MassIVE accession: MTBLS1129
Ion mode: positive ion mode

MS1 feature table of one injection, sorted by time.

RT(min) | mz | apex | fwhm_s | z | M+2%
0.33 | 510.955 | 2.2e4 | 1 | - | -
0.33 | 197.101 | 2.0e4 | 2 | - | -
0.33 | 106.949 | 1.9e4 | 1 | - | -
0.33 | 514.881 | 1.8e4 | 1 | - | -
0.33 | 124.921 | 1.3e4 | 1 | - | -
0.33 | 582.869 | 1.3e4 | 1 | - | -
0.33 | 464.865 | 1.1e4 | 1 | - | -
0.33 | 355.060 | 1.0e4 | 2 | - | -
0.33 | 310.914 | 8.1e3 | 1 | - | -
0.33 | 403.147 | 5.9e3 | 1 | - | -
0.33 | 512.949 | 4.6e3 | 1 | - | -
0.33 | 90.974 | 4.5e3 | 1 | - | -
0.34 | 179.090 | 1.3e4 | 2 | - | -
0.34 | 402.982 | 9.9e3 | 1 | - | -
0.34 | 523.842 | 5.5e3 | 2 | - | -
0.34 | 239.921 | 1.9e4 | 1 | - | -
0.34 | 192.997 | 1.7e4 | 1 | - | -
0.34 | 201.934 | 1.6e4 | 1 | - | -
0.35 | 157.106 | 9.2e3 | 1 | - | -
0.35 | 162.953 | 7.1e3 | 2 | - | -
0.35 | 196.876 | 7.0e3 | 1 | - | -
0.35 | 180.903 | 6.7e3 | 1 | - | -
0.35 | 164.928 | 5.9e3 | 1 | - | -
0.35 | 241.032 | 2.0e4 | 3 | 1 | -
0.35 | 358.187 | 1.9e4 | 1 | - | -
0.35 | 169.985 | 1.7e4 | 2 | - | -
0.35 | 353.053 | 1.5e4 | 1 | - | -
0.35 | 189.134 | 1.4e4 | 1 | - | -
0.35 | 151.046 | 9.7e3 | 1 | - | -
0.35 | 337.174 | 9.5e3 | 1 | - | -
0.35 | 185.959 | 8.9e3 | 2 | - | -
0.35 | 137.070 | 6.5e3 | 2 | - | -
0.35 | 333.176 | 6.3e3 | 2 | - | -
0.35 | 112.085 | 5.7e3 | 2 | - | -
0.35 | 155.042 | 5.5e3 | 1 | - | -
0.35 | 290.145 | 5.0e3 | 2 | - | -
0.35 | 201.086 | 4.8e3 | 1 | - | -
0.35 | 341.990 | 4.5e3 | 1 | - | -
0.36 | 298.995 | 1.1e4 | 2 | - | -
0.36 | 344.036 | 9.8e3 | 1 | - | -
0.36 | 304.162 | 9.2e3 | 2 | 1 | -
0.36 | 124.998 | 9.0e3 | 1 | - | -
0.36 | 305.000 | 8.2e3 | 2 | - | -
0.36 | 301.188 | 7.1e3 | 1 | - | -
0.36 | 458.020 | 5.0e3 | 2 | - | -
0.36 | 270.067 | 4.9e3 | 2 | - | -
0.36 | 315.153 | 4.8e3 | 2 | - | -
0.36 | 115.084 | 4.7e3 | 2 | - | -
0.36 | 391.190 | 4.3e3 | 1 | - | -
0.36 | 405.205 | 3.7e3 | 2 | - | -
0.36 | 316.995 | 1.3e4 | 7 | - | -
0.36 | 126.020 | 1.1e4 | 1 | - | -
0.36 | 102.053 | 1.1e4 | 2 | - | -
0.36 | 320.974 | 8.9e3 | 2 | - | -
0.36 | 221.184 | 7.2e3 | 1 | - | -
0.36 | 332.991 | 6.2e3 | 3 | - | -
0.36 | 253.007 | 4.3e3 | 3 | - | -
0.37 | 114.065 | 1.9e4 | 2 | - | -
0.37 | 370.073 | 8.3e3 | 3 | - | -
0.37 | 430.231 | 6.7e3 | 2 | - | -
0.37 | 414.972 | 6.2e3 | 3 | - | -
0.37 | 324.048 | 4.9e3 | 2 | - | -
0.37 | 97.026 | 4.5e3 | 2 | - | -
0.37 | 129.065 | 1.8e4 | 2 | - | -
0.37 | 730.248 | 9.3e3 | 2 | 1 | -
0.37 | 310.115 | 8.1e3 | 2 | - | -
0.37 | 414.978 | 6.5e3 | 3 | - | -
0.37 | 382.081 | 6.4e3 | 3 | - | -
0.37 | 192.122 | 6.2e3 | 3 | - | -
0.37 | 136.047 | 5.4e3 | 1 | - | -
0.37 | 174.111 | 5.2e3 | 3 | - | -
0.37 | 80.972 | 3.9e3 | 2 | - | -
0.38 | 274.093 | 3.0e4 | 2 | - | -
0.38 | 292.104 | 1.9e4 | 2 | - | -
0.38 | 264.118 | 1.7e4 | 2 | - | -
0.38 | 348.071 | 1.6e4 | 3 | - | -
0.38 | 138.053 | 1.0e4 | 2 | - | -
0.38 | 260.053 | 8.2e3 | 2 | - | -
0.38 | 158.127 | 5.3e3 | 1 | - | -
0.38 | 354.078 | 5.1e3 | 2 | - | -
0.38 | 369.247 | 5.0e3 | 2 | - | -
0.38 | 479.052 | 4.4e3 | 3 | - | -
0.38 | 383.083 | 4.1e3 | 3 | - | -
0.38 | 173.041 | 3.6e3 | 1 | - | -
0.38 | 427.094 | 1.2e4 | 2 | - | -
0.38 | 317.194 | 1.1e4 | 2 | - | -
0.38 | 314.088 | 7.0e3 | 3 | - | -
0.38 | 177.007 | 4.7e3 | 4 | - | -
0.38 | 70.064 | 4.5e3 | 2 | - | -
0.39 | 705.190 | 2.6e4 | 2 | - | -
0.39 | 403.086 | 1.9e4 | 2 | 1 | -
0.39 | 360.226 | 1.6e4 | 2 | - | -
0.39 | 345.215 | 1.5e4 | 2 | - | -
0.39 | 374.216 | 9.2e3 | 2 | - | -
0.39 | 343.210 | 7.6e3 | 1 | - | -
0.39 | 527.164 | 5.4e3 | 3 | - | -
0.39 | 329.196 | 5.4e3 | 2 | - | -
0.39 | 245.077 | 5.4e3 | 2 | - | -
0.39 | 171.076 | 5.0e3 | 1 | - | -
0.39 | 416.219 | 4.3e3 | 2 | - | -
0.39 | 393.042 | 4.1e3 | 1 | - | -
0.39 | 431.046 | 3.7e3 | 2 | - | -
0.39 | 707.198 | 3.6e3 | 2 | - | -
0.39 | 803.161 | 3.5e3 | 2 | - | -
0.40 | 371.059 | 2.7e4 | 2 | - | -
0.40 | 277.100 | 2.2e4 | 2 | - | -
0.40 | 347.096 | 2.1e4 | 2 | - | -
0.40 | 112.049 | 1.5e4 | 2 | - | -
0.40 | 259.134 | 1.5e4 | 2 | - | -
0.40 | 363.071 | 1.4e4 | 2 | - | -
0.40 | 125.069 | 1.4e4 | 2 | - | -
0.40 | 194.048 | 1.3e4 | 2 | - | -
0.40 | 461.276 | 1.3e4 | 1 | 1 | -
0.40 | 167.116 | 1.3e4 | 2 | - | -
0.40 | 188.127 | 1.2e4 | 2 | - | -
0.40 | 212.092 | 1.2e4 | 2 | - | -
0.40 | 176.124 | 1.1e4 | 4 | - | -
0.40 | 547.290 | 1.1e4 | 1 | 1 | -
0.40 | 327.068 | 1.0e4 | 2 | - | -
0.40 | 153.101 | 8.3e3 | 2 | - | -
0.40 | 238.165 | 7.2e3 | 1 | - | -
0.40 | 173.091 | 7.1e3 | 2 | - | -
0.40 | 346.042 | 6.5e3 | 2 | - | -
0.40 | 375.222 | 6.4e3 | 2 | - | -
0.40 | 231.098 | 6.2e3 | 2 | - | -
0.40 | 353.095 | 5.3e3 | 1 | - | -
0.40 | 428.289 | 5.2e3 | 2 | - | -
0.40 | 282.122 | 4.9e3 | 3 | - | -
0.40 | 603.306 | 4.9e3 | 1 | - | -
0.40 | 373.218 | 4.8e3 | 1 | - | -
0.40 | 139.085 | 4.7e3 | 2 | - | -
0.40 | 272.173 | 4.6e3 | 2 | - | -
0.40 | 358.702 | 4.0e3 | 2 | - | -
0.40 | 111.053 | 3.9e3 | 1 | - | -
0.40 | 372.069 | 3.8e3 | 3 | - | -
0.40 | 136.060 | 3.6e3 | 1 | - | -
0.40 | 316.103 | 3.6e3 | 2 | - | -
0.40 | 192.159 | 9.2e3 | 1 | - | -
0.40 | 189.127 | 5.7e3 | 2 | - | -
0.40 | 334.116 | 5.3e3 | 2 | - | -
0.40 | 179.990 | 4.4e3 | 10 | - | -
0.40 | 362.186 | 4.4e3 | 2 | - | -
0.40 | 223.962 | 4.1e3 | 5 | - | -
0.41 | 191.973 | 4.9e3 | 3 | - | -
0.41 | 275.933 | 4.0e3 | 2 | - | -
0.41 | 207.984 | 3.7e3 | 8 | - | -
0.41 | 193.930 | 7.4e3 | 8 | 1 | -
0.41 | 131.928 | 5.2e3 | 9 | - | -
0.41 | 206.135 | 3.6e3 | 3 | - | -
0.42 | 161.978 | 8.0e3 | 8 | - | -
0.42 | 279.096 | 7.4e3 | 3 | - | -
0.42 | 270.952 | 8.4e3 | 5 | - | -
0.42 | 353.040 | 5.4e3 | 4 | 1 | -
0.42 | 280.095 | 3.6e3 | 2 | - | -
0.43 | 265.023 | 2.1e4 | 9 | 1 | -
0.43 | 172.972 | 6.7e3 | 2 | - | -
0.43 | 204.999 | 4.8e3 | 7 | - | -
0.43 | 136.930 | 2.4e4 | 9 | - | -
0.43 | 147.111 | 5.9e3 | 6 | - | -
0.44 | 130.525 | 7.1e3 | 8 | - | -
0.44 | 218.151 | 6.7e3 | 7 | - | -
0.44 | 229.152 | 4.0e3 | 3 | - | -
0.44 | 218.983 | 1.2e4 | 3 | - | -
0.45 | 195.968 | 1.7e4 | 9 | - | -
0.46 | 139.530 | 5.4e3 | 9 | - | -
0.47 | 218.980 | 1.3e4 | 5 | - | -
0.47 | 169.035 | 1.0e4 | 5 | - | -
0.47 | 172.975 | 8.6e3 | 4 | - | -
0.47 | 306.997 | 4.4e3 | 3 | - | -
0.48 | 232.010 | 7.5e3 | 3 | - | -
0.50 | 112.005 | 5.0e3 | 7 | - | -
0.50 | 236.999 | 3.9e3 | 3 | - | -
0.51 | 123.039 | 5.7e3 | 7 | - | -
0.51 | 159.968 | 7.7e3 | 5 | - | -
0.51 | 156.040 | 6.7e3 | 6 | - | -
0.51 | 212.091 | 3.8e3 | 3 | - | -
0.52 | 160.985 | 5.4e3 | 4 | - | -
0.52 | 255.942 | 4.4e3 | 3 | - | -
0.52 | 77.037 | 1.8e4 | 2 | - | -
0.52 | 273.955 | 1.5e4 | 1 | - | -
0.52 | 88.020 | 1.1e4 | 1 | - | -
0.52 | 100.111 | 1.1e4 | 2 | - | -
0.52 | 151.035 | 8.4e3 | 7 | - | -
0.52 | 132.904 | 4.0e3 | 4 | - | -
0.52 | 129.065 | 3.6e3 | 2 | - | -
0.53 | 160.132 | 7.5e3 | 3 | - | -
0.53 | 167.012 | 6.4e3 | 8 | - | -
0.53 | 182.985 | 3.9e3 | 7 | - | -
0.53 | 111.009 | 3.8e3 | 7 | - | -
0.53 | 202.038 | 1.8e4 | 2 | - | -
0.53 | 125.070 | 1.1e4 | 2 | - | -
0.53 | 279.092 | 7.3e3 | 22 | - | -
0.54 | 196.986 | 2.3e4 | 2 | - | -
0.54 | 181.007 | 4.8e3 | 1 | - | -
0.54 | 361.182 | 2.7e4 | 2 | 1 | -
0.54 | 112.050 | 1.9e4 | 2 | - | -
0.54 | 259.134 | 1.7e4 | 2 | - | -
0.54 | 327.064 | 1.0e4 | 3 | - | -
0.54 | 130.085 | 8.4e3 | 3 | 1 | -
0.54 | 368.992 | 8.0e3 | 1 | - | -
0.54 | 210.019 | 7.5e3 | 1 | - | -
0.54 | 189.122 | 7.1e3 | 2 | - | -
0.54 | 517.259 | 7.0e3 | 2 | - | -
0.54 | 186.112 | 6.6e3 | 2 | - | -
0.54 | 261.057 | 4.6e3 | 3 | - | -
0.54 | 331.041 | 4.4e3 | 2 | - | -
0.55 | 262.126 | 3.1e4 | 2 | 1 | -
0.55 | 203.048 | 1.6e4 | 3 | - | -
0.55 | 324.059 | 8.2e3 | 2 | - | -
0.55 | 192.157 | 4.8e3 | 2 | - | -
0.55 | 110.008 | 2.8e4 | 10 | - | -
0.55 | 237.027 | 2.7e4 | 2 | - | -
0.55 | 152.002 | 2.6e4 | 2 | 1 | -
0.55 | 170.012 | 2.4e4 | 3 | - | -
0.55 | 201.006 | 2.2e4 | 2 | - | -
0.55 | 226.961 | 1.9e4 | 2 | - | -
0.55 | 309.049 | 1.2e4 | 2 | - | -
0.55 | 154.034 | 7.2e3 | 2 | - | -
0.55 | 248.062 | 6.7e3 | 2 | - | -
0.55 | 139.017 | 6.4e3 | 7 | - | -
0.55 | 173.011 | 6.3e3 | 2 | - | -
0.55 | 206.032 | 5.7e3 | 3 | - | -
0.55 | 353.012 | 3.6e3 | 2 | - | -
0.56 | 188.021 | 2.9e4 | 3 | - | -
0.56 | 297.014 | 2.2e4 | 2 | - | -
0.56 | 110.974 | 2.1e4 | 2 | - | -
0.56 | 252.988 | 1.7e4 | 3 | - | -
0.56 | 136.023 | 1.4e4 | 2 | - | -
0.56 | 278.051 | 9.6e3 | 1 | - | -
0.56 | 315.025 | 8.0e3 | 2 | - | -
0.56 | 424.993 | 7.5e3 | 2 | - | -
0.56 | 158.504 | 7.2e3 | 3 | - | -
0.56 | 375.010 | 7.1e3 | 1 | - | -
0.56 | 154.989 | 7.1e3 | 34 | - | -
0.56 | 343.017 | 6.8e3 | 2 | - | -
0.56 | 316.987 | 6.0e3 | 3 | - | -
0.56 | 183.006 | 4.9e3 | 2 | - | -
0.56 | 260.043 | 4.8e3 | 2 | - | -
0.56 | 249.046 | 4.7e3 | 6 | - | -
0.56 | 377.023 | 4.2e3 | 2 | - | -
0.56 | 244.968 | 3.8e3 | 3 | - | -
0.56 | 146.995 | 3.8e3 | 2 | - | -
0.56 | 304.955 | 3.7e3 | 2 | - | -
0.56 | 459.015 | 3.7e3 | 2 | - | -
0.56 | 185.029 | 3.6e3 | 2 | - | -
0.56 | 302.971 | 9.9e3 | 3 | - | -
0.56 | 393.007 | 6.2e3 | 3 | - | -
0.56 | 167.509 | 5.7e3 | 2 | - | -
0.56 | 191.980 | 5.4e3 | 2 | - | -
0.56 | 270.999 | 4.3e3 | 3 | - | -
0.56 | 145.049 | 3.7e3 | 2 | - | -
0.56 | 267.983 | 3.5e3 | 2 | - | -
0.57 | 285.981 | 5.0e3 | 3 | - | -
0.58 | 337.056 | 6.0e3 | 2 | - | -
0.58 | 96.044 | 4.5e3 | 2 | - | -
0.59 | 87.025 | 4.6e3 | 3 | - | -
0.59 | 324.042 | 1.5e4 | 3 | - | -
0.60 | 237.989 | 2.2e4 | 3 | - | -
0.60 | 295.065 | 1.3e4 | 3 | - | -
0.60 | 108.514 | 7.8e3 | 3 | - | -
0.60 | 409.003 | 7.5e3 | 2 | - | -
0.60 | 205.019 | 2.1e4 | 2 | 1 | 14
0.60 | 193.002 | 1.8e4 | 3 | - | -
0.60 | 357.036 | 1.6e4 | 2 | 1 | -
0.60 | 374.025 | 1.4e4 | 2 | 1 | -
0.60 | 311.030 | 7.5e3 | 2 | - | -
0.60 | 239.006 | 6.6e3 | 3 | - | -
0.60 | 120.018 | 6.5e3 | 3 | - | -
0.60 | 350.958 | 3.7e3 | 3 | - | -
0.61 | 117.518 | 1.1e4 | 3 | - | -
0.61 | 350.952 | 4.2e3 | 3 | - | -
0.61 | 216.017 | 4.1e3 | 3 | - | -
0.61 | 87.999 | 4.1e3 | 3 | - | -
0.61 | 94.039 | 3.6e3 | 3 | - | -
0.62 | 206.139 | 4.8e3 | 2 | 1 | -
0.62 | 206.136 | 4.0e3 | 4 | 1 | -
0.64 | 128.950 | 1.9e4 | 325 | - | -
0.64 | 229.152 | 6.7e3 | 3 | - | -
0.65 | 218.151 | 6.2e3 | 8 | - | -
0.67 | 203.050 | 5.2e3 | 3 | - | -
0.67 | 282.119 | 2.0e4 | 3 | - | -
0.67 | 150.076 | 6.8e3 | 3 | - | -
0.68 | 320.945 | 5.2e3 | 4 | - | -
0.68 | 296.033 | 4.7e3 | 4 | - | -
0.68 | 250.025 | 7.7e3 | 3 | - | -
0.68 | 209.019 | 4.9e3 | 1 | - | -
0.68 | 84.043 | 4.9e3 | 3 | - | -
0.68 | 158.153 | 4.4e3 | 4 | 3 | -
0.68 | 343.020 | 3.8e3 | 4 | - | -
0.68 | 257.059 | 3.8e3 | 3 | - | -
0.68 | 262.040 | 3.6e3 | 2 | - | -
0.69 | 136.014 | 2.8e4 | 3 | - | -
0.69 | 130.049 | 2.4e4 | 3 | - | -
0.69 | 348.068 | 1.6e4 | 4 | 1 | -
0.69 | 227.032 | 5.7e3 | 4 | - | -
0.69 | 320.029 | 5.7e3 | 3 | - | -
0.69 | 125.515 | 5.7e3 | 3 | - | -
0.69 | 221.014 | 5.5e3 | 4 | - | -
0.69 | 167.996 | 5.4e3 | 3 | - | -
0.69 | 288.958 | 4.6e3 | 4 | - | -
0.69 | 172.013 | 4.0e3 | 2 | 2 | -
0.69 | 198.023 | 3.6e3 | 4 | - | -
0.70 | 255.006 | 8.0e3 | 6 | - | -
0.70 | 278.024 | 6.4e3 | 3 | - | -
0.70 | 334.114 | 5.1e3 | 5 | 1 | -
0.70 | 390.072 | 3.6e3 | 5 | - | -
0.70 | 261.057 | 3.5e3 | 8 | - | -
0.72 | 248.149 | 8.9e3 | 7 | - | -
0.75 | 255.942 | 6.8e3 | 15 | - | -
0.75 | 112.977 | 4.9e3 | 11 | - | -
0.75 | 231.907 | 4.5e3 | 9 | - | -
0.75 | 144.999 | 3.5e3 | 13 | - | -
0.75 | 165.046 | 6.2e3 | 12 | 2 | -
0.75 | 218.977 | 5.2e3 | 7 | - | -
0.75 | 182.984 | 4.6e3 | 14 | - | -
0.75 | 184.001 | 4.4e3 | 13 | - | -
0.76 | 273.955 | 8.9e3 | 7 | - | -
0.76 | 185.022 | 5.2e3 | 14 | - | -
0.76 | 187.055 | 4.7e3 | 19 | - | -
0.76 | 272.933 | 4.0e3 | 2 | - | -
0.77 | 290.945 | 5.9e3 | 7 | - | -
0.77 | 241.979 | 3.8e3 | 3 | - | -
0.77 | 216.086 | 3.5e3 | 15 | - | -
0.78 | 203.035 | 6.8e3 | 8 | - | -
0.78 | 257.975 | 5.1e3 | 8 | - | -
0.79 | 218.151 | 8.1e3 | 11 | - | -
0.79 | 279.092 | 6.9e3 | 7 | - | -
0.79 | 185.559 | 3.9e3 | 18 | - | -
0.79 | 220.023 | 5.4e3 | 10 | - | -
0.79 | 130.015 | 3.7e3 | 14 | - | -
0.80 | 159.968 | 1.1e4 | 76 | - | -
0.80 | 118.122 | 7.3e3 | 14 | - | -
0.81 | 318.164 | 3.8e3 | 5 | - | -
0.81 | 241.976 | 3.5e3 | 2 | - | -
0.82 | 346.018 | 8.9e3 | 6 | - | -
0.82 | 180.539 | 4.0e3 | 6 | - | -
0.83 | 113.034 | 2.7e4 | 6 | - | -
0.83 | 171.534 | 1.9e4 | 6 | 1 | -
0.83 | 181.025 | 7.5e3 | 3 | - | -
0.83 | 210.017 | 6.3e3 | 6 | - | -
0.83 | 203.007 | 1.8e4 | 4 | - | -
0.83 | 192.007 | 7.9e3 | 6 | - | -
0.83 | 196.986 | 6.0e3 | 6 | - | -
0.84 | 152.056 | 1.7e4 | 8 | - | -
0.84 | 347.039 | 7.4e3 | 5 | - | -
0.84 | 264.051 | 7.1e3 | 3 | 2 | -
0.84 | 218.148 | 7.0e3 | 4 | - | -
0.84 | 380.994 | 5.4e3 | 5 | - | -
0.84 | 397.004 | 3.6e3 | 5 | 1 | 79
0.84 | 162.528 | 1.5e4 | 6 | 2 | -
0.84 | 313.051 | 1.3e4 | 5 | 1 | -
0.84 | 412.980 | 5.0e3 | 6 | 1 | -
0.85 | 464.100 | 1.1e4 | 3 | 1 | -
0.85 | 261.054 | 9.7e3 | 2 | - | -
0.86 | 464.095 | 1.1e4 | 3 | 1 | -
0.86 | 301.075 | 4.1e3 | 9 | - | -
0.86 | 283.024 | 1.4e4 | 3 | - | -
0.86 | 317.998 | 9.7e3 | 3 | - | -
0.86 | 117.055 | 3.6e3 | 3 | - | -
0.87 | 204.062 | 1.6e4 | 4 | 1 | -
0.87 | 118.064 | 1.3e4 | 3 | - | -
0.87 | 401.101 | 1.2e4 | 3 | 1 | -
0.87 | 121.063 | 1.1e4 | 4 | 1 | -
0.87 | 250.054 | 5.3e3 | 4 | - | -
0.87 | 103.053 | 4.2e3 | 4 | - | -
0.87 | 109.064 | 3.8e3 | 4 | - | -
0.87 | 226.043 | 3.5e3 | 3 | - | -
0.87 | 220.026 | 7.1e3 | 5 | - | -
0.87 | 349.985 | 6.3e3 | 4 | - | -
0.87 | 250.057 | 5.6e3 | 3 | - | -
0.87 | 77.038 | 4.0e3 | 4 | - | -
0.88 | 317.995 | 9.3e3 | 4 | 1 | -
0.88 | 248.149 | 1.7e4 | 7 | 1 | -
0.88 | 327.031 | 8.7e3 | 5 | 1 | -
0.88 | 134.116 | 5.7e3 | 19 | - | -
0.89 | 203.034 | 5.5e3 | 2 | - | -
0.89 | 236.999 | 3.7e3 | 2 | - | -
0.90 | 137.045 | 1.2e4 | 5 | - | -
0.92 | 189.007 | 2.8e4 | 3 | - | -
0.92 | 173.028 | 7.4e3 | 3 | - | -
0.92 | 344.057 | 5.9e3 | 5 | 1 | -
0.92 | 202.037 | 4.2e3 | 3 | - | -
0.92 | 132.100 | 2.9e4 | 3 | 1 | -
0.92 | 216.053 | 2.5e4 | 3 | 1 | -
0.92 | 279.092 | 8.5e3 | 18 | - | -
0.92 | 272.956 | 7.1e3 | 2 | - | -
0.92 | 322.075 | 5.8e3 | 5 | - | -
0.92 | 203.030 | 5.2e3 | 3 | - | -
0.92 | 180.516 | 4.3e3 | 5 | - | -
0.92 | 200.075 | 3.7e3 | 3 | - | -
0.93 | 86.096 | 2.9e4 | 3 | 1 | -
0.93 | 189.521 | 4.6e3 | 6 | - | -
0.93 | 205.995 | 3.7e3 | 4 | - | -
0.93 | 360.024 | 5.3e3 | 6 | - | -
0.96 | 236.999 | 4.8e3 | 3 | - | -
0.96 | 231.904 | 4.7e3 | 6 | - | -
0.97 | 218.151 | 7.8e3 | 6 | - | -
0.97 | 203.034 | 7.0e3 | 4 | - | -
0.97 | 118.121 | 6.0e3 | 3 | - | -
0.97 | 218.977 | 4.1e3 | 5 | - | -
